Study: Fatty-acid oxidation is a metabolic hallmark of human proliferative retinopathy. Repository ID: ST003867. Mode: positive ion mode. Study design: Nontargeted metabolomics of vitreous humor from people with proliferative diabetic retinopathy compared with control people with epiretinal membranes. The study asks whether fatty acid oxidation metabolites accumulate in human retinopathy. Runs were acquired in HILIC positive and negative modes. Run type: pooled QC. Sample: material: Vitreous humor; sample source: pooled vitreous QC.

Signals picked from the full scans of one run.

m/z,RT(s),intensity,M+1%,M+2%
243.123,146,2.3e5,-,-
415.316,146,2.2e5,-,-
418.316,146,2.0e5,-,-
419.219,146,2.0e5,-,-
452.394,146,1.9e5,-,-
111.117,146,1.9e5,-,-
296.258,146,1.9e5,-,-
127.112,146,1.8e5,-,-
447.310,146,1.8e5,-,-
383.279,146,1.8e5,-,-
183.174,146,1.6e5,-,-
327.217,146,1.6e5,-,-
210.185,146,1.6e5,-,-
243.195,146,1.5e5,-,-
116.071,146,1.5e5,-,-
155.047,146,1.4e5,-,-
203.179,146,1.4e5,-,-
237.185,146,1.3e5,-,-
210.079,146,1.3e5,-,-
186.185,146,1.2e5,-,-
157.086,146,1.2e5,-,-
437.230,146,1.1e5,-,-
167.143,146,1.1e5,-,-
347.258,146,1.0e5,-,-
225.185,146,1.0e5,-,-
363.253,146,1.0e5,-,-
380.337,146,9.6e4,-,-
214.180,147,1.7e6,12,-
200.164,147,1.7e6,-,-
372.347,147,1.3e6,22,-
341.232,147,1.1e6,20,-
300.290,147,1.1e6,14,-
95.085,147,1.0e6,6,-
328.321,147,9.1e5,25,-
229.180,147,8.8e5,11,-
242.211,147,8.5e5,15,-
323.222,147,8.0e5,24,-
273.254,147,7.4e5,-,-
354.336,147,7.0e5,24,-
291.195,147,6.8e5,21,-
151.148,147,6.7e5,-,-
133.101,147,5.6e5,-,-
119.085,147,5.5e5,-,-
111.080,147,5.0e5,-,-
115.075,147,5.0e5,-,-
129.091,147,4.7e5,-,-
81.070,147,4.5e5,-,-
229.193,147,4.2e5,-,-
97.065,147,4.1e5,-,-
240.196,147,4.0e5,-,-
149.132,147,3.8e5,-,-
135.117,147,3.6e5,-,-
123.117,147,3.4e5,-,-
352.321,147,3.1e5,22,-
305.211,147,3.0e5,-,-
107.085,147,3.0e5,-,-
165.164,147,2.8e5,-,-
179.143,147,2.8e5,-,-
197.154,147,2.5e5,-,-
309.206,147,2.5e5,-,-
144.138,147,2.3e5,-,-
169.122,147,2.2e5,-,-
181.159,147,2.1e5,-,-
251.164,147,2.1e5,-,-
438.379,147,2.0e5,-,-
228.588,147,1.9e5,-,-
173.132,147,1.9e5,-,-
105.070,147,1.9e5,-,-
191.143,147,1.8e5,-,-
195.138,147,1.8e5,-,-
266.172,147,1.8e5,-,-
350.305,147,1.8e5,-,-
161.132,147,1.7e5,-,-
237.148,147,1.5e5,-,-
113.096,147,1.5e5,-,-
404.301,147,1.5e5,-,-
266.211,147,1.5e5,-,-
370.331,147,1.5e5,-,-
267.159,147,1.5e5,-,-
299.139,147,1.4e5,-,-
339.217,147,1.4e5,-,-
229.143,147,1.4e5,-,-
283.154,147,1.3e5,-,-
381.263,147,1.1e5,-,-
308.294,147,1.1e5,-,-
294.243,147,1.0e5,-,-
227.806,147,1.0e5,-,-
208.170,147,8.9e5,13,-
384.077,147,7.9e5,-,-
147.117,147,5.3e5,-,-
209.154,147,5.1e5,-,-
180.175,147,4.2e5,-,-
227.164,147,3.0e5,-,-
139.075,147,3.0e5,-,-
163.148,147,2.6e5,-,-
289.249,147,2.5e5,-,-
245.175,147,2.4e5,-,-
93.070,147,1.4e5,-,-
251.146,147,1.1e5,-,-
250.056,147,1.1e5,-,-
